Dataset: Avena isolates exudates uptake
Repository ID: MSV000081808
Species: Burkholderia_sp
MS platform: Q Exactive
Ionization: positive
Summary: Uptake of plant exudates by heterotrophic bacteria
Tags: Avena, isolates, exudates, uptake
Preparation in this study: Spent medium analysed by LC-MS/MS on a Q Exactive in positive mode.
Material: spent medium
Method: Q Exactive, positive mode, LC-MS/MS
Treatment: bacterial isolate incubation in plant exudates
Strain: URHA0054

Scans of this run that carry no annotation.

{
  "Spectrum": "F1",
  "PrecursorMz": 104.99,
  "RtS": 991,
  "data": [[58.066,24],[60.082,100],[70.066,69],[88.077,74]]
}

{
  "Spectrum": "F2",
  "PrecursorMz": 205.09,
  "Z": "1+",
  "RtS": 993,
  "data": [[57.071,10],[86.097,8],[99.018,1],[116.054,14],[146.982,60],[149.024,100],[150.028,3],[185.130,2]]
}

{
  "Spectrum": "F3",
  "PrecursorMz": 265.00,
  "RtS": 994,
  "data": [[223.977,41],[241.988,100],[256.004,34]]
}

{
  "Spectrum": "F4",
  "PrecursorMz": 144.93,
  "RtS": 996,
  "data": [[62.930,2],[62.983,16],[97.028,2],[121.967,13],[144.928,100]]
}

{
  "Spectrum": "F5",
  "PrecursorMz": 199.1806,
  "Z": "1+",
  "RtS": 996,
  "data": [[69.071,15],[72.046,2],[72.097,2],[74.097,100],[83.086,2],[100.076,36],[111.118,18],[117.103,3],[175.986,11],[199.181,77]]
}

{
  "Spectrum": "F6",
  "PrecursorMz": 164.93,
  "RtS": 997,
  "data": [[62.983,13],[119.019,21],[124.025,3],[137.031,4],[142.035,59],[143.037,3],[160.046,12],[164.931,100]]
}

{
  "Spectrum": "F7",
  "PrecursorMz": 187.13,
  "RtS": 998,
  "data": [[83.086,2],[88.022,16],[104.993,100],[105.996,2],[127.124,1],[130.939,1],[187.127,18]]
}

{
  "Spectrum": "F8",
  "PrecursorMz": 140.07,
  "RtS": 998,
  "data": [[56.966,2],[74.097,44],[98.976,28],[114.090,6],[116.987,32],[134.997,30],[140.069,100]]
}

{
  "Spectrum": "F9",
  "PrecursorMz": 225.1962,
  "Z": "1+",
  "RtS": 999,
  "data": [[62.983,100],[104.993,13],[114.962,5],[128.954,3],[144.985,18],[168.964,22],[186.913,7],[204.923,4]]
}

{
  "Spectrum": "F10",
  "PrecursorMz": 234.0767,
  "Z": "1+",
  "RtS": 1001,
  "data": [[88.022,3],[102.908,2],[112.074,22],[128.954,100],[144.994,94],[193.133,9],[234.078,90]]
}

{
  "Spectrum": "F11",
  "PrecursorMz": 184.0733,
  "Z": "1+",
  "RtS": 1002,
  "data": [[60.082,6],[86.097,25],[87.100,1],[95.129,1],[98.985,1],[104.108,1],[108.066,1],[125.000,13],[134.029,1],[149.953,1],[162.105,1],[169.969,1],[179.124,1],[184.074,100]]
}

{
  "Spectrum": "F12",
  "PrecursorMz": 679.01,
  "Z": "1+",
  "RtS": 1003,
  "data": [[104.993,11],[128.954,2],[186.996,43],[268.999,100],[270.002,2],[292.961,1],[351.004,7],[433.006,23],[515.010,33],[516.010,2],[597.012,1]]
}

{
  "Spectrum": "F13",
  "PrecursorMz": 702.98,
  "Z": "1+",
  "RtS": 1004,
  "data": [[104.993,5],[128.954,89],[186.996,5],[268.999,5],[292.960,100],[293.962,1],[316.923,1],[374.964,23],[398.924,1],[456.967,13],[538.889,1],[538.969,19],[620.974,9],[702.971,1]]
}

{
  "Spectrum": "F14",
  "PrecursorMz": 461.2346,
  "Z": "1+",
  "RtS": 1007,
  "data": [[264.132,1],[320.159,16],[379.233,100],[380.235,11],[461.236,15]]
}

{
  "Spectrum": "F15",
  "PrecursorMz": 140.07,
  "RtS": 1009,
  "data": [[56.966,2],[74.097,45],[98.976,15],[114.090,5],[116.987,21],[134.997,13],[140.069,100]]
}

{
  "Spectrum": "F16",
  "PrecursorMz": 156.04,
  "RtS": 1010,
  "data": [[54.950,2],[74.097,12],[130.063,10],[145.089,2],[156.043,100]]
}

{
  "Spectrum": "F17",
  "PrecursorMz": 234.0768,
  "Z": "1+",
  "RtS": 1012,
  "data": [[112.074,26],[128.954,26],[129.021,3],[144.994,100],[193.131,7],[196.884,3],[234.078,93]]
}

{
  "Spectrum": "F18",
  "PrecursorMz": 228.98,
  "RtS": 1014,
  "data": [[62.983,7],[64.978,100],[83.086,2],[86.018,1],[87.963,1],[104.993,72],[105.996,2],[145.086,1],[147.065,1],[168.964,21],[205.074,1]]
}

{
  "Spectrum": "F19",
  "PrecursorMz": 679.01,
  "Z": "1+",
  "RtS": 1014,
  "data": [[104.993,16],[186.996,48],[268.999,100],[270.002,3],[351.003,8],[433.006,24],[434.008,1],[515.010,38],[516.014,2],[597.013,2]]
}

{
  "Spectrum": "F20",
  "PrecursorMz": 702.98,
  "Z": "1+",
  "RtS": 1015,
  "data": [[104.993,8],[128.954,88],[186.996,8],[268.999,10],[292.961,100],[293.964,1],[316.922,3],[374.964,23],[398.925,3],[456.967,17],[480.926,1],[538.972,21],[620.974,9]]
}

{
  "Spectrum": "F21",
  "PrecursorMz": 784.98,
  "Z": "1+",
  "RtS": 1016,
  "data": [[104.993,5],[128.954,73],[186.996,8],[268.999,9],[292.960,100],[293.963,3],[374.964,27],[456.967,19],[538.971,13],[620.974,13],[702.977,4]]
}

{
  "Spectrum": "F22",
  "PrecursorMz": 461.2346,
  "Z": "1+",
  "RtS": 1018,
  "data": [[209.090,2],[320.159,17],[379.233,100],[380.236,11],[461.236,16]]
}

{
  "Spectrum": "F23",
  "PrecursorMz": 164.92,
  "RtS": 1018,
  "data": [[62.983,9],[85.998,2],[112.117,2],[119.020,7],[142.036,16],[164.921,100]]
}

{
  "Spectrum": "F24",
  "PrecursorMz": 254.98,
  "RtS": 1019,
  "data": [[90.977,17],[98.985,3],[104.993,100],[172.980,13],[186.996,13]]
}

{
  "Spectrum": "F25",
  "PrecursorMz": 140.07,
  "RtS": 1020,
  "data": [[56.966,1],[74.060,1],[74.097,47],[98.976,15],[114.090,4],[116.986,16],[124.069,1],[134.997,14],[140.069,100]]
}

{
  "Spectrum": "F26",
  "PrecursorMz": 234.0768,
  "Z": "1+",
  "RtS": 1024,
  "data": [[66.947,2],[88.022,2],[112.074,23],[128.954,38],[144.994,86],[193.132,6],[234.078,100]]
}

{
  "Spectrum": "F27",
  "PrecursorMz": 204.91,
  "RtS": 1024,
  "data": [[57.071,3],[62.983,4],[116.053,1],[146.982,10],[149.024,33],[164.921,100],[204.913,11]]
}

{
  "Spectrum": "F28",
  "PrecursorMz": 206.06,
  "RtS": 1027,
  "data": [[57.071,2],[68.971,2],[86.097,16],[87.091,2],[116.053,25],[142.036,3],[146.982,100],[149.024,53],[150.027,7],[164.921,75],[166.916,14]]
}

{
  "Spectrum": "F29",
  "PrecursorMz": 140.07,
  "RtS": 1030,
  "data": [[56.966,2],[71.953,1],[74.097,49],[85.058,1],[86.972,1],[98.976,21],[114.089,7],[116.986,28],[134.997,24],[140.069,100]]
}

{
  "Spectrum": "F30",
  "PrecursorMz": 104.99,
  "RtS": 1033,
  "data": [[53.040,21],[60.082,100],[70.066,53],[88.076,29]]
}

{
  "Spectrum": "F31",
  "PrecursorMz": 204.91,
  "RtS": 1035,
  "data": [[57.071,8],[60.040,1],[62.983,6],[86.097,3],[116.054,8],[117.075,1],[146.982,36],[149.024,94],[164.921,100],[204.913,13]]
}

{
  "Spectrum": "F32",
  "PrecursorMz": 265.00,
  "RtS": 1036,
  "data": [[151.004,3],[204.914,4],[223.977,44],[241.988,100],[248.052,3],[256.003,34]]
}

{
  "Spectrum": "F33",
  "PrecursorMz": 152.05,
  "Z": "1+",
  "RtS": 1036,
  "data": [[58.066,14],[59.074,21],[92.067,2],[152.048,100]]
}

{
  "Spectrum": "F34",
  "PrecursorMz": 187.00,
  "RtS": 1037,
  "data": [[83.087,8],[88.022,55],[104.993,100],[105.049,1],[105.997,1],[128.954,2],[130.939,2],[142.069,4],[163.019,2],[181.029,4]]
}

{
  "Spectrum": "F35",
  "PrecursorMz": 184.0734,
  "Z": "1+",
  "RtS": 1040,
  "data": [[60.082,6],[71.074,1],[86.097,24],[98.985,1],[125.000,13],[184.074,100]]
}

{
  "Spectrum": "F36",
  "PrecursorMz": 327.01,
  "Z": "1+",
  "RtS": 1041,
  "data": [[82.003,2],[90.988,2],[98.985,100],[110.963,2],[128.954,7],[144.928,13],[164.181,3],[174.993,53],[206.055,6],[212.864,3],[251.000,18]]
}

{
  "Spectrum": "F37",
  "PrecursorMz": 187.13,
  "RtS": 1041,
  "data": [[52.075,1],[55.055,1],[59.988,1],[59.991,2],[83.087,12],[88.022,89],[96.937,1],[104.993,57],[105.049,3],[114.931,1],[128.954,2],[130.939,3],[142.069,3],[163.018,2],[181.029,2],[187.127,100]]
}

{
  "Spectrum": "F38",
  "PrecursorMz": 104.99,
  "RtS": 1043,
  "data": [[53.030,13],[58.066,18],[60.082,100],[70.066,27],[87.056,15],[88.077,68]]
}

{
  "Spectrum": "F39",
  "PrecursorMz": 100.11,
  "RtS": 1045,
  "data": [[55.055,21],[56.966,5],[59.061,100],[60.046,5],[63.018,2],[71.953,3],[72.082,2],[83.087,69],[88.095,2],[100.113,19]]
}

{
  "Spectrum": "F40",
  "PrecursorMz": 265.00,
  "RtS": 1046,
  "data": [[94.056,2],[133.176,2],[194.116,2],[223.978,49],[241.964,4],[241.988,100],[256.004,33]]
}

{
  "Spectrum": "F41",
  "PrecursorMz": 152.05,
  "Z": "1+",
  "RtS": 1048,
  "data": [[58.066,16],[59.074,17],[89.061,1],[120.104,1],[140.861,1],[152.048,100]]
}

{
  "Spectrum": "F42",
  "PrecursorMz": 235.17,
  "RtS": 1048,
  "data": [[57.053,2],[64.010,2],[128.954,33],[144.993,5],[179.108,3],[235.170,100]]
}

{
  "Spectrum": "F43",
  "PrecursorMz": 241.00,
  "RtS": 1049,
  "data": [[140.131,17],[213.994,100],[223.978,52],[232.003,67]]
}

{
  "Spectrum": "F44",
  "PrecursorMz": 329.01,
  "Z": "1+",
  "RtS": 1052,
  "data": [[60.966,3],[68.986,2],[98.985,100],[174.993,32],[176.990,12],[247.009,3],[252.998,4]]
}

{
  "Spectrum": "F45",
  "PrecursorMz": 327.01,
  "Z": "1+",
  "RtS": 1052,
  "data": [[98.985,100],[105.109,3],[144.928,3],[174.993,45],[176.830,2],[206.056,4],[251.001,12]]
}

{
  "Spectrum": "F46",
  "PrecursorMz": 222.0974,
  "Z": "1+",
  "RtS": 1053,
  "data": [[92.975,2],[102.903,3],[103.040,4],[116.987,4],[123.080,3],[158.014,3],[158.081,10],[176.092,53],[186.077,5],[222.098,100]]
}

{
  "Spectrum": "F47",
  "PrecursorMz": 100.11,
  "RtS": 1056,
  "data": [[55.055,24],[56.966,3],[58.030,4],[58.066,2],[59.061,100],[69.035,2],[71.953,2],[78.067,2],[83.086,59],[84.090,3],[100.113,15]]
}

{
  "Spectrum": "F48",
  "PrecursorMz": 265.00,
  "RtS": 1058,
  "data": [[116.861,2],[131.007,2],[180.002,2],[188.076,2],[223.977,41],[241.988,100],[256.004,34]]
}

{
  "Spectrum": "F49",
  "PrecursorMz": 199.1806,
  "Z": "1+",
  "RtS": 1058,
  "data": [[55.055,1],[69.071,11],[71.050,2],[72.045,2],[72.981,2],[74.097,100],[77.967,1],[83.086,2],[100.076,37],[111.118,14],[117.103,2],[131.996,2],[157.975,2],[175.986,14],[199.182,75]]
}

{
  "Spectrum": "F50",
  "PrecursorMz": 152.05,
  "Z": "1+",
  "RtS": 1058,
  "data": [[58.066,11],[59.074,16],[71.982,1],[81.031,1],[111.058,1],[152.048,100]]
}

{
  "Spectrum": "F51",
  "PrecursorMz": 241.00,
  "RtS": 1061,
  "data": [[65.094,15],[187.131,16],[213.993,100],[223.977,76],[232.004,80],[235.258,19]]
}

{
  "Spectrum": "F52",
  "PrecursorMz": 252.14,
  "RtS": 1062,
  "data": [[54.048,3],[67.065,3],[67.879,4],[98.985,100],[104.108,43],[114.037,4],[223.978,5],[241.987,23]]
}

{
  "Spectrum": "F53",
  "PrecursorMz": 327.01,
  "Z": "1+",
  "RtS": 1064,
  "data": [[70.069,2],[71.030,2],[98.985,100],[174.993,62],[206.056,3],[251.001,23]]
}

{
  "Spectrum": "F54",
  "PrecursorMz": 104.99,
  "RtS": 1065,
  "data": [[53.040,29],[58.066,40],[60.082,100],[88.077,38]]
}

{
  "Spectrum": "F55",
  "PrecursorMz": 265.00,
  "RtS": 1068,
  "data": [[57.926,1],[82.912,1],[99.852,1],[136.957,1],[145.925,1],[196.967,2],[223.977,39],[241.988,100],[242.013,3],[256.004,30]]
}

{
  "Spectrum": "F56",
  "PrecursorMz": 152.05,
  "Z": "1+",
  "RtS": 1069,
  "data": [[58.066,14],[59.074,17],[89.061,1],[152.048,100]]
}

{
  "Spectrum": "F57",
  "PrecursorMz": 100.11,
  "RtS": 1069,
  "data": [[55.055,32],[55.989,2],[56.966,10],[58.030,5],[59.061,100],[60.045,4],[69.035,4],[71.953,3],[83.086,64],[97.933,2],[100.113,26]]
}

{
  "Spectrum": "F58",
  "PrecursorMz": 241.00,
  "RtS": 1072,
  "data": [[55.931,9],[60.046,11],[62.983,70],[72.912,10],[84.085,10],[86.026,9],[171.000,13],[196.981,27],[213.993,100],[216.157,10],[223.978,52],[232.004,58]]
}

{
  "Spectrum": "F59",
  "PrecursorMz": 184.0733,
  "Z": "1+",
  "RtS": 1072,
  "data": [[60.082,6],[86.097,28],[87.101,1],[125.000,13],[184.074,100]]
}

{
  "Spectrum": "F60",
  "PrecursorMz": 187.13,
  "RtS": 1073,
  "data": [[58.925,1],[83.086,11],[88.022,85],[89.026,1],[91.866,1],[98.936,1],[104.993,6],[105.049,3],[128.954,1],[130.939,6],[142.069,3],[177.054,1],[187.127,100]]
}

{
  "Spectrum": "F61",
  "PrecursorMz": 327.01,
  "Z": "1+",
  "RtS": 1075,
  "data": [[54.974,2],[98.985,100],[117.866,3],[129.116,3],[144.927,3],[174.992,51],[206.055,3],[220.213,3],[249.955,3],[251.001,17],[281.803,3]]
}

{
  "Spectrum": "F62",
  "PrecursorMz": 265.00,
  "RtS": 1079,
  "data": [[89.024,2],[110.140,2],[197.109,2],[223.978,48],[241.988,100],[256.004,31]]
}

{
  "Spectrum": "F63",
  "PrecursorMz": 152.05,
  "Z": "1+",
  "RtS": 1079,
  "data": [[58.066,12],[59.074,17],[89.061,1],[152.048,100]]
}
